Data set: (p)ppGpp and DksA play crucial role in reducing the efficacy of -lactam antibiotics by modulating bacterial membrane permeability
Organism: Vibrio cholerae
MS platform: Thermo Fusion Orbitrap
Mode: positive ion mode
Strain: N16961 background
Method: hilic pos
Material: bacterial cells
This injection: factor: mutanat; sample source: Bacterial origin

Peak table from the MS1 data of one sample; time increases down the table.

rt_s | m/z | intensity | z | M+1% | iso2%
210 | 202.9465 | 1.4e4 | - | - | -
210 | 202.2079 | 1.3e4 | - | - | -
210 | 202.3488 | 8.6e3 | - | - | -
210 | 682.6987 | 7.5e3 | - | - | -
210 | 613.0806 | 6.1e3 | - | - | -
210 | 616.4629 | 4.8e3 | - | - | -
210 | 756.6311 | 4.3e3 | - | - | -
212 | 344.9998 | 3.4e4 | - | - | -
212 | 454.9090 | 1.3e4 | - | - | -
212 | 456.9063 | 1.1e4 | - | - | -
212 | 538.1725 | 1.1e4 | - | - | -
212 | 586.8004 | 9.9e3 | - | - | -
212 | 555.8606 | 7.5e3 | - | - | -
212 | 346.2223 | 5.3e3 | - | - | -
212 | 869.4831 | 4.3e3 | - | - | -
212 | 136.1050 | 4.3e3 | - | - | -
212 | 482.4052 | 4.2e3 | - | - | -
214 | 308.0411 | 2.3e4 | - | - | -
214 | 606.7688 | 1.2e4 | - | - | -
214 | 649.0570 | 1.0e4 | - | - | -
214 | 646.7559 | 7.6e3 | - | - | -
214 | 440.9323 | 6.1e3 | - | - | -
214 | 231.1339 | 5.9e3 | - | - | -
214 | 266.0884 | 5.2e3 | - | - | -
214 | 343.2246 | 5.1e3 | - | - | -
214 | 651.0548 | 5.0e3 | - | - | -
214 | 522.5974 | 4.8e3 | - | - | -
215 | 380.9765 | 5.8e4 | 1 | 11 | 50
215 | 267.0724 | 4.3e4 | 1 | 11 | -
215 | 418.9324 | 4.2e4 | - | - | -
215 | 305.0282 | 3.0e4 | - | - | -
215 | 530.8389 | 2.6e4 | - | - | -
215 | 385.3425 | 2.6e4 | 1 | 18 | -
215 | 365.0026 | 2.6e4 | - | - | -
215 | 445.9513 | 1.5e4 | - | - | -
215 | 485.2576 | 1.4e4 | - | - | -
215 | 662.7299 | 1.3e4 | - | - | -
215 | 516.8623 | 1.2e4 | - | - | -
215 | 261.1962 | 1.1e4 | - | - | -
215 | 722.9898 | 1.0e4 | - | - | -
215 | 318.2275 | 9.4e3 | - | - | -
215 | 559.1508 | 8.9e3 | - | - | -
215 | 724.9869 | 8.6e3 | - | - | -
215 | 590.7948 | 8.3e3 | - | - | -
215 | 306.2428 | 6.6e3 | - | - | -
215 | 738.6596 | 6.0e3 | - | - | -
215 | 494.8624 | 5.8e3 | - | - | -
215 | 707.0158 | 5.5e3 | - | - | -
215 | 248.0972 | 5.4e3 | - | - | -
215 | 175.0016 | 5.4e3 | - | - | -
215 | 158.0964 | 5.1e3 | - | - | -
215 | 760.2196 | 4.7e3 | - | - | -
215 | 440.3583 | 4.7e3 | - | - | -
215 | 404.9557 | 4.6e3 | - | - | -
215 | 705.7229 | 4.2e3 | - | - | -
217 | 537.1688 | 5.2e4 | - | - | -
217 | 528.8416 | 2.1e4 | - | - | -
217 | 514.8649 | 2.0e4 | - | - | -
217 | 138.0429 | 2.0e4 | - | - | -
217 | 604.7716 | 1.6e4 | - | - | -
217 | 314.1459 | 1.6e4 | - | - | -
217 | 512.8677 | 1.6e4 | - | - | -
217 | 532.8364 | 1.5e4 | - | - | -
217 | 407.9954 | 1.4e4 | - | - | -
217 | 588.7975 | 1.4e4 | - | - | -
217 | 678.7040 | 1.3e4 | - | - | -
217 | 680.7009 | 1.2e4 | - | - | -
217 | 309.2274 | 1.1e4 | - | - | -
217 | 438.9352 | 8.5e3 | - | - | -
217 | 127.0615 | 8.2e3 | - | - | -
217 | 390.1620 | 7.7e3 | - | - | -
217 | 231.1703 | 7.0e3 | - | - | -
217 | 224.0778 | 6.9e3 | - | - | -
217 | 496.8937 | 6.4e3 | - | - | -
217 | 810.5948 | 6.0e3 | - | - | -
217 | 752.6362 | 5.7e3 | - | - | -
217 | 557.8581 | 5.5e3 | - | - | -
217 | 346.9980 | 5.2e3 | - | - | -
217 | 305.3035 | 5.0e3 | - | - | -
217 | 429.9775 | 4.8e3 | - | - | -
217 | 427.3783 | 4.6e3 | - | - | -
217 | 263.2492 | 4.2e3 | - | - | -
219 | 314.0917 | 3.3e4 | - | - | -
219 | 420.9299 | 1.9e4 | - | - | -
219 | 233.1497 | 1.2e4 | - | - | -
219 | 366.9998 | 1.2e4 | - | - | -
219 | 404.1426 | 1.1e4 | - | - | -
219 | 664.7276 | 1.1e4 | - | - | -
219 | 602.7743 | 1.0e4 | - | - | -
219 | 270.0853 | 9.8e3 | - | - | -
219 | 402.9585 | 9.6e3 | - | - | -
219 | 329.0258 | 9.1e3 | - | - | -
219 | 676.7066 | 8.7e3 | - | - | -
219 | 354.2259 | 7.8e3 | - | - | -
219 | 276.1554 | 7.0e3 | - | - | -
219 | 492.8648 | 7.0e3 | - | - | -
219 | 812.5922 | 5.8e3 | - | - | -
219 | 532.4395 | 4.6e3 | - | - | -
219 | 572.4369 | 4.5e3 | - | - | -
219 | 608.7665 | 4.5e3 | - | - | -
